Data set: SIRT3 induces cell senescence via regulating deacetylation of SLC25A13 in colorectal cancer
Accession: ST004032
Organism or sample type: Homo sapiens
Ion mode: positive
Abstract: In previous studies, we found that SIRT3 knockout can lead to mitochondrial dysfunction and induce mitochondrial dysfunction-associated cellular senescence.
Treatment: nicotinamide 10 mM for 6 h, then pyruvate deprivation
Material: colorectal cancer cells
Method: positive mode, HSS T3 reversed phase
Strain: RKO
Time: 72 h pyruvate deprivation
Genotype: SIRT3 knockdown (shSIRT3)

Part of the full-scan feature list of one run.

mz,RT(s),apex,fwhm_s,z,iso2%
315.0790,360,4.0e5,7,-,-
919.7315,360,3.3e5,5,-,-
264.1428,361,3.1e6,38,1,-
666.0668,361,1.1e6,23,1,24
246.1323,361,8.5e5,31,-,-
76.7697,361,8.5e5,15,-,-
245.0578,361,2.9e5,16,-,-
309.0828,362,1.4e6,14,1,-
269.5653,362,6.0e5,11,-,-
568.1344,362,3.2e5,14,-,-
331.5399,362,3.2e5,14,-,-
188.1273,362,3.0e5,9,-,-
336.0389,363,3.3e5,26,-,-
237.2201,363,3.3e5,119,-,-
332.5401,363,2.9e5,13,-,-
351.5257,364,4.5e5,12,-,-
312.0436,364,3.0e5,15,-,-
115.0387,365,1.5e6,5,-,-
298.1128,365,1.2e6,16,-,-
335.0408,365,7.2e5,25,-,-
96.8415,365,6.3e5,4,-,-
386.1308,365,4.8e5,25,-,-
141.0540,365,3.9e5,44,-,-
153.0903,365,3.6e5,106,-,-
123.1165,365,3.4e5,120,-,-
136.0612,366,2.0e6,101,-,-
364.0629,367,1.1e6,23,-,-
115.0750,370,5.4e5,19,-,-
211.2046,370,3.6e5,119,-,-
172.0959,371,5.4e5,31,-,-
100.1121,371,4.2e5,17,-,-
269.2096,372,3.5e5,119,-,-
115.0387,373,1.9e6,14,1,-
196.0019,373,4.6e5,119,-,-
115.0749,381,4.6e5,5,-,-
335.5922,381,3.0e5,17,-,-
79.0182,384,5.1e5,152,-,-
118.0860,389,3.0e6,127,-,-
115.0387,390,3.2e6,8,-,-
126.0545,390,1.8e6,160,-,-
125.9606,390,1.8e6,254,-,-
115.0750,390,4.6e5,9,-,-
157.0852,390,3.6e5,116,-,-
104.1069,392,9.8e5,9,-,-
251.0625,392,7.5e5,5,-,-
139.9626,392,4.2e5,29,-,-
113.9635,393,4.5e6,97,-,-
182.9843,393,3.9e6,13,1,-
200.9714,393,1.7e6,8,-,-
223.9873,393,1.4e6,8,-,-
155.9739,393,4.1e5,7,-,-
157.9731,393,3.2e5,13,-,-
172.9766,393,3.1e5,13,-,-
159.9684,393,4.2e6,25,1,-
90.9478,394,4.4e6,114,-,-
107.9503,394,1.9e6,253,-,-
117.0907,394,9.6e5,121,-,-
131.9737,394,9.5e5,98,-,-
90.5260,397,7.8e5,90,-,-
100.0393,400,1.1e6,116,-,-
88.9526,401,3.2e5,51,-,-
153.0400,402,3.6e5,17,-,-
115.0388,404,4.6e6,16,1,-
81.0450,404,3.1e5,121,-,-
153.0532,405,7.9e5,19,-,-
541.1975,406,3.8e5,11,-,-
135.9448,408,3.1e6,258,-,-
112.0504,408,2.9e6,14,1,-
140.0700,408,6.3e5,49,-,-
258.1072,409,2.2e6,15,1,-
84.9599,409,7.7e5,224,-,-
256.2622,409,4.2e5,120,-,-
283.2617,410,8.3e5,329,-,-
162.0754,410,3.8e5,26,-,-
88.0233,411,3.4e5,36,-,-
192.0594,418,5.8e5,16,-,-
201.0646,419,2.7e6,18,2,-
198.0865,420,4.4e5,14,-,-
359.1050,420,4.3e5,17,-,-
88.0218,420,3.1e5,17,-,-
401.1216,421,7.0e5,19,-,-
221.1525,421,6.5e5,122,-,-
157.1216,421,3.7e5,119,-,-
261.1431,421,3.4e5,19,-,-
184.5540,421,3.4e5,17,-,-
300.0746,421,2.9e5,18,-,-
194.0651,422,7.9e5,14,-,-
139.1111,422,5.3e5,292,-,-
387.1218,423,3.2e5,12,-,-
322.1051,423,3.0e5,14,-,-
284.0800,424,6.8e5,16,-,-
323.0622,425,3.5e5,24,-,-
140.9610,426,3.6e5,111,-,-
191.9706,426,3.2e5,114,-,-
119.0852,427,6.9e5,248,-,-
143.9583,428,5.6e5,128,-,-
81.0338,430,9.9e5,68,-,-
188.1272,433,3.9e5,26,-,-
229.0807,433,3.9e5,27,-,-
327.9971,433,3.7e5,20,-,-
